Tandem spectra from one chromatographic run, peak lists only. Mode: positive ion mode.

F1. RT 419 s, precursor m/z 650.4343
Large: [133.0920 247.2172 89.0640 291.2452 177.1204]
Medium: [451.2515 407.2231 121.0704 495.2802 144.0842 147.0876 166.0986 165.0983 363.1940 248.2203]
Small: [337.1201 221.1479 149.1029 625.3802 539.3058 188.1123 87.0485 131.0761 85.1060 292.2467 273.2341 647.3979 209.1269 163.1184 452.2531 408.2242 625.8827 496.2814 102.0720 124.0872 175.1048]

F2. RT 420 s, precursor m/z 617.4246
Large: [614.3893 133.0923 614.8908]
Medium: [247.2172 89.0641 121.0704 615.3929 177.1206 291.2459 165.0985 124.0871]
Small: [147.0871 102.0728 451.2489 144.0837 146.1013 407.2219 166.0989 615.8937 87.0483 248.2202 149.1031 221.1489 155.1072 85.1049 495.2782 292.2486 80.0593 134.0958 135.0870 163.1192 188.1120 73.0322 131.0760 209.1280 71.0897]

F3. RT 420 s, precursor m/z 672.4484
Large: [133.0922 89.0642 247.2171 177.1202]
Medium: [291.2452 451.2492 407.2218 121.0699 647.3960 144.0834 165.0986 166.0990 495.2770 149.1023]
Small: [669.4147 221.1488 147.0874 647.8999 363.1944 248.2198 292.2495 87.0482 85.1050 175.1053 188.1114 134.0950 71.0894 669.9108 131.0764 408.2264 539.3086 273.2310 209.1264 452.2523 648.4020 135.0871]

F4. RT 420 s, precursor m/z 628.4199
Large: [133.0922 247.2173 89.0643 177.1202]
Medium: [291.2457 451.2511 407.2226 121.0700 144.0843 495.2785 147.0877 165.0988 85.1056]
Small: [166.0983 603.3669 363.1931 221.1482 248.2205 87.0490 452.2529 149.1029 292.2494 539.3052 163.1195 625.3887 496.2838 188.1121 131.0759 209.1275 273.2352 603.8709 102.0724 71.0901 124.0862 134.0959 408.2250]

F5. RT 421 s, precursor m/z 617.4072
Large: [614.3864 614.8898 133.0918]
Medium: [89.0639 247.2162 615.3911 121.0701 177.1198 291.2444]
Small: [165.0979 451.2497 144.0831 147.0869 102.0723 407.2215 166.0983 495.2766 124.0864 615.8904 85.1056 149.1017 221.1483 248.2201 87.0484 155.1067 163.1186 146.1004 363.1912 135.0865 292.2483 188.1114 80.0582 122.0728]

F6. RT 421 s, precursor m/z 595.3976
Large: [592.3736 592.8752 133.0916]
Medium: [247.2166 593.3760 89.0639 121.0700 177.1199 291.2443]
Small: [147.0869 165.0983 124.0864 451.2493 144.0832 102.0723 593.8788 407.2218 495.2778 166.0987 248.2202 155.1062 149.1015 221.1481 85.1050 135.0869 87.0486 163.1184 363.1935 292.2477 188.1109 452.2555 210.1276 80.0594 539.3044]

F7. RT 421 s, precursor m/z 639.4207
Large: [636.4019 636.9041 133.0917]
Medium: [89.0641 637.4047 247.2159 177.1204 121.0700 291.2446 144.0833]
Small: [147.0870 166.0984 407.2200 165.0979 451.2485 124.0860 495.2770 102.0715 149.1021 146.1004 221.1472 637.9088 135.0865 85.1053 87.0488 363.1935 188.1109 248.2200 292.2490 163.1180 80.0592 71.0889 122.0726]

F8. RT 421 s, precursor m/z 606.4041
Large: [133.0916 89.0638 247.2159 177.1198]
Medium: [121.0698 291.2446 451.2491 407.2219 495.2759 144.0827 165.0988 147.0871 581.3482 363.1921 149.1025 166.0974]
Small: [581.8556 248.2205 135.0873 603.3704 124.0859 71.0901 87.0476 539.3038 365.1528 221.1488 452.2539 188.1103 408.2272 163.1181 292.2482 85.1052 102.0720]

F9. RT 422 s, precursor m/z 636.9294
Large: [133.0918 89.0638 247.2161 177.1198 121.0702]
Medium: [291.2441 144.0836 165.0979 337.1205 166.0977 451.2494 147.0865 407.2187 149.1026 102.0729 633.4451 221.1494 495.2778 188.1120]
Small: [124.0865 135.0860 87.0485 248.2206 338.1217 85.1052 363.1901 163.1194 80.0586 131.0758 634.4469 146.0999 209.1277]

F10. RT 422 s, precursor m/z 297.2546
Large: [169.1295]
Medium: [95.0895 81.0736 155.1489 109.1052]
Small: [135.1218 93.0738 79.0584 67.0583 170.1329 121.1057 107.0895 153.1339 83.0898 127.1165 91.0579 123.1218 181.1664 149.1382 147.1232 279.2421 119.0905 137.1388 113.0643 133.1064 251.2485 83.0540 131.0900 105.0735 179.1505 261.2334 156.1548 173.1393 97.1046 110.1089 105.0468]

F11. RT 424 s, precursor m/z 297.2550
Large: [183.1462 169.1301]
Medium: [95.0894 169.1660 81.0740 109.1061 155.1496 251.2482]
Small: [135.1230 93.0747 184.1502 67.0584 121.1058 113.0651 91.0582 107.0904 215.0324 79.0580 83.0897 170.1331 127.1172 69.0746 123.1221 141.1342 279.2414 139.1187 127.0815 170.1693 96.0936 151.1533 119.0908 137.1378 131.0926 71.0174 83.0541 133.1071]

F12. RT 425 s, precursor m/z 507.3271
Large: [507.3286]
Medium: [504.3176 504.8166 133.0918 505.3199]
Small: [121.0703 89.0644 149.0667 247.2172 102.0728 85.1049 451.2499 407.2197 177.1208 277.1065 165.0982 291.2421 495.2851 363.1941 149.1032 147.0846 93.0755 218.1113 163.1179 144.0852 80.0582 122.0742 105.0460 482.8050 251.0878]

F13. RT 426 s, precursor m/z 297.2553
Large: [183.1460]
Medium: [169.1662 95.0899 109.1058 251.2471]
Small: [81.0739 153.1347 184.1499 135.1234 121.1066 93.0742 107.0904 83.0893 79.0588 69.0744 170.1704 141.1341 151.1550 67.0584 113.0651 123.1225 91.0579 97.1050 149.1404 97.0690 233.2374 119.0905]

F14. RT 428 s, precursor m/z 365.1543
Large: [365.1530]
Small: [243.1098 215.0327 105.0387 362.7464 244.1190 89.0661]

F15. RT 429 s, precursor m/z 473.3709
Large: [473.3736]
Small: [427.3465 89.0653 133.0946 381.3364 121.0699 382.3435 261.1257 251.0964 428.3505 471.3237 277.1122 121.1088 340.2954 144.0868 221.0583 102.0747 177.1223 449.2008 450.3072 233.0848 409.3371 109.1092 105.0362 439.3813]

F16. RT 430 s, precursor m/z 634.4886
Large: [337.1246 133.0946]
Medium: [247.2204 291.2488 177.1228 89.0663 165.1013 121.0725 338.1270 617.4675]
Small: [147.0881 261.2401 407.2271 248.2242 451.2551 221.1530 305.2629 632.4216 166.1017 371.2324 491.3112 335.2787 149.1034 233.0919 273.2399 134.0963 292.2526 495.2911 631.4454 191.1176 135.0897 144.0838 319.2458 618.4705 85.1064 175.1080]

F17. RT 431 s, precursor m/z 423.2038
Large: [423.2047]
Medium: [301.1593 420.3069]
Small: [371.2354 421.3087 302.1626 181.0017 353.2213 251.0966 105.0390 89.0647 153.0071 162.9903 163.0828 303.1641 243.1135 163.0632 301.1032 335.2127 121.1094 171.0726 133.1100 321.1412 133.0929 99.0878 159.1252 372.2331 421.2164 294.1514]

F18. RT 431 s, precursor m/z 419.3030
Large: [419.3032]
Small: [163.0853 105.0410 301.1593 293.1545 371.2327 164.0904 333.1923 353.2212 142.0705 171.0719 89.0652 416.7754 189.0546 199.1062 133.0950 112.0577 197.0217]

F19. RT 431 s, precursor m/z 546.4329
Large: [133.0950 247.2194 121.0719 337.1261 371.2334 89.0659 291.2499]
Medium: [177.1245 353.2243 147.0900 165.1017 529.4042 85.1068 261.2382 403.2577 292.2539 233.0870 338.1286 209.1294]
Small: [451.2594 144.0858 149.1033 335.2099 71.0913 543.3891 147.0470 372.2457 248.2222 530.4175 516.3522 163.1246 166.1010 251.0962 363.1833 407.2315 207.1479]

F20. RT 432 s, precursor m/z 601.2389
Large: [601.2396]
Medium: [381.1168 233.0924]
Small: [479.1964 382.1194 133.0938 599.3895 365.1584 234.0955 89.0651 261.1236 177.1219 261.2367 480.1971 121.0730 163.0844 149.0702 105.0392 85.1066 165.1005 144.0850 305.2657 409.1467 383.1228 451.2568 421.1509]

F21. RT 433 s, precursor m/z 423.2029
Large: [423.2036]
Medium: [420.3026 301.1576]
Small: [421.3100 371.2301 302.1607 153.0046 181.0007 353.2193 251.0932 89.0643 133.0955 239.1611 163.0856 199.0120 163.0562 163.0363 373.2363 149.0691 274.6939 196.0950 354.2276]

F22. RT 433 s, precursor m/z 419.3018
Large: [419.3020]
Small: [163.0853 293.1540 371.2347 105.0399 141.0263 301.1605 353.2218 169.0222 89.0654 415.2057 133.0940 417.2845 85.1049 187.0358 106.0446 181.0008 197.0216 289.1786 142.0662 125.1402 159.1240 416.2128]

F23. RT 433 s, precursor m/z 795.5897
Large: [795.5900]
Small: [793.5731 133.0947 89.0657 177.1226 792.6403]

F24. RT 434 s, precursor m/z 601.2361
Large: [601.2369]
Medium: [381.1154 233.0909]
Small: [479.1941 133.0934 480.1962 382.1174 89.0652 599.3890 365.1561 234.0949 261.1229 177.1220 149.0679 121.0713 421.1472 163.0843 409.1495 261.2358 381.0540 383.1223 85.1076 451.2527 305.2654 105.0386 165.1006 144.0840 481.1975 407.0763 366.1580 495.2836 407.2256]

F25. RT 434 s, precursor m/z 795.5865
Large: [795.5864]
Small: [133.0937 793.5711 89.0649 792.6382 177.1223]

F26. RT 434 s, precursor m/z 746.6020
Large: [133.0931 746.6024 177.1222]
Medium: [89.0653 729.5743]
Small: [85.1064 730.5776 221.1502 134.0962 113.1393 315.3059 127.1548 271.2779 99.1226 265.1777 175.1065 87.0492 178.1253 117.0975 227.2506 183.2215 547.3664 161.1264 111.1227 71.0899 309.2085 731.5770 131.0782 353.2357 743.4716 125.1399 97.1067 135.1092 261.2315 283.1922 316.3120]

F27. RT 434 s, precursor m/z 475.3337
Large: [475.3331 473.3702]
Medium: [472.3234 472.8251]
Small: [89.0643 133.0939 177.1199 154.0938 251.0928 473.8244 450.3112 277.1095 207.0646 233.0813 318.2257 221.1515 87.0486 144.0839 85.1054 450.8098 449.1885 71.0919 289.1790 333.2067 161.0672 102.0740 473.2739]

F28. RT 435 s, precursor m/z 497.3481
Large: [497.3466]
Medium: [494.3411 494.8414]
Small: [89.0648 133.0932 495.3403 177.1214 277.1105 251.0943 494.5962 207.0658 495.8402 233.0780 472.3250 144.0840 221.1485 87.0489 333.2089 71.0897 166.1019 472.8276 85.1055 131.0779 241.2276 296.2088 340.7444 365.1707 289.1809]

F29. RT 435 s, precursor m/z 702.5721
Large: [133.0929 177.1216 89.0648]
Medium: [702.5727 685.5433 221.1496]
Small: [85.1061 503.3301 686.5478 127.1544 271.2768 113.1374 315.3056 117.0969 175.1056 265.1791 365.1560 71.0906 131.0773 178.1243 99.1217 309.2052 183.2206 134.0976 111.1228 87.0489 407.0768 227.2466 90.0675 504.3365 459.3020 283.1923 125.1406 107.0747 121.0699 407.2239]

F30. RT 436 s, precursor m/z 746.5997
Large: [133.0927 746.6005 177.1211]
Medium: [89.0649 729.5729 221.1492]
Small: [730.5751 113.1385 271.2777 117.0971 85.1071 178.1252 315.3067 134.0967 547.3637 131.0784 353.2342 127.1551 265.1781 183.2199 227.2482 71.0899 309.2066 111.1225 175.1057 87.0486 161.1260 90.0682 99.1214 283.1923 316.3111 731.5807 219.1342 327.2206 184.0817 397.2647]

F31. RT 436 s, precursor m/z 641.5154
Large: [133.0929 89.0643]
Medium: [177.1210 639.4398 85.1066]
Small: [221.1500 261.2357 134.0973 71.0905 459.3028 113.1377 87.0493 149.0688 117.0972 131.0779 144.0848 90.0669 305.2663 127.1517 111.1236 183.2220 638.4429 239.1569 495.2800 265.1813 109.1068 227.2487 175.1062 315.3052 271.2790 99.1214 166.1017 443.3730 407.2213 163.0842 178.1235]

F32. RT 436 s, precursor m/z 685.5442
Large: [133.0929]
Medium: [89.0651 177.1215 683.4624]
Small: [85.1055 221.1500 134.0950 71.0894 113.1390 117.0974 183.2209 87.0493 127.1541 682.4423 503.3320 227.2491 175.1046 685.5523 261.2296 683.9495 111.1232 97.1049 651.3972 305.2645 161.1251 271.2756 315.3043 178.1255 682.9420 407.2236 636.4376 131.0788 265.1797 165.0994 283.1868 459.3011]

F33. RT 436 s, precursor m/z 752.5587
Large: [752.5601]
Small: [749.5394]

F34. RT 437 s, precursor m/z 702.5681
Large: [133.0922 177.1203]
Medium: [89.0642 702.5656 685.5418]
Small: [221.1475 85.1059 315.3037 686.5428 271.2748 503.3289 113.1369 117.0955 127.1543 134.0954 99.1214 71.0903 227.2476 178.1236 365.1530 131.0761 183.2200 265.1764 175.1054 125.1373 283.1891 87.0479 309.2029 111.1224 90.0671 327.2139 97.1058 239.1607 504.3323 161.1267 687.5499]

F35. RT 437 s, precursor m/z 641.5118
Large: [133.0919 89.0641]
Medium: [177.1207 639.4309 85.1055]
Small: [134.0957 87.0480 71.0892 117.0969 221.1448 127.1553 99.1210 113.1367 111.1228 459.2964 362.2486 178.1247 472.3212 175.1050 315.3056 131.0775 340.2337 271.2762 261.2364 327.2181 107.0772 239.1642 125.1377 451.2471 638.4420 641.5092 161.1237 305.2566 406.2796 90.0684 283.1889]

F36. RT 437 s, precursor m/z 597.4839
Large: [133.0921 89.0640]
Medium: [177.1201 595.4074 85.1059]
Small: [134.0945 221.1478 117.0964 111.1221 415.2712 71.0896 99.1200 131.0780 87.0462 113.1371 233.0883 261.2331 371.2455 407.0752 283.1884 178.1277 563.3362 127.1533 121.0707 239.1578 318.2231 83.0916 90.0671 381.1131 571.3699 384.2634 428.2889 163.0818 166.0988 553.4568 305.2656]

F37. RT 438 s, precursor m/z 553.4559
Large: [133.0921 89.0640]
Medium: [551.3810 177.1202 85.1055]
Small: [71.0897 134.0962 221.1492 384.2643 178.1236 333.2052 327.2118 144.0830 111.1225 99.1203 283.1897 135.1044 113.1378 127.1543 371.2467 340.2320 87.0467 107.0763 289.1781 117.0970 296.2105 407.2208 239.1558 131.0738 97.1077 83.0891 340.7455 195.1291 124.0870 419.2341]

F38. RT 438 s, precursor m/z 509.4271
Large: [133.0925 507.3525 89.0639]
Medium: [177.1198 85.1053]
Small: [327.2145 333.2018 71.0894 283.1878 340.2374 97.1050 117.0945 289.1727 221.1481 99.1212 375.2137 87.0482 134.0946 149.0647 127.1563 111.1226 328.2213 239.1607 274.1873 113.1386 151.0996 331.1871 261.2360 340.7393 178.1249 475.2917 183.2175 207.0655]

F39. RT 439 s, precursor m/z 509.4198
Large: [89.0629 133.0898]
Medium: [507.3429 177.1180 85.1048]
Small: [71.0882 327.2099 134.0939 333.1966 289.1720 283.1859 221.1452 340.2361 113.1368 274.1852 419.2413 87.0466 144.0804 127.1524 239.1555 117.0941 125.1383 296.2044 97.1040 274.6950 315.3021 415.1905 83.0897 111.1213 421.2514 99.1201 149.0625]

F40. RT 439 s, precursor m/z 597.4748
Large: [133.0901 89.0631]
Medium: [177.1178 85.1042]
Small: [221.1446 595.3970 134.0928 127.1516 117.0948 113.1357 111.1208 415.2657 315.2988 183.2158 90.0661 87.0473 362.2428 283.1844 318.2192 71.0883 271.2738 125.1371 583.4574 99.1203 175.1019 407.0699 107.0737 563.3417 597.4755 239.1568 371.2456 161.1222 296.2049 416.2635 594.4048 178.1204]

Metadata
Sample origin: Homo sapiens
Acquired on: maXis
Preparation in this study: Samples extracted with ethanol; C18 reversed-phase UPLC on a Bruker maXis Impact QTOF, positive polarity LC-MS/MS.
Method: C18 RP-UPLC maXis Impact positive mode
Material: oral cavity swab
Clinical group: healthy late preterm infant
Tags: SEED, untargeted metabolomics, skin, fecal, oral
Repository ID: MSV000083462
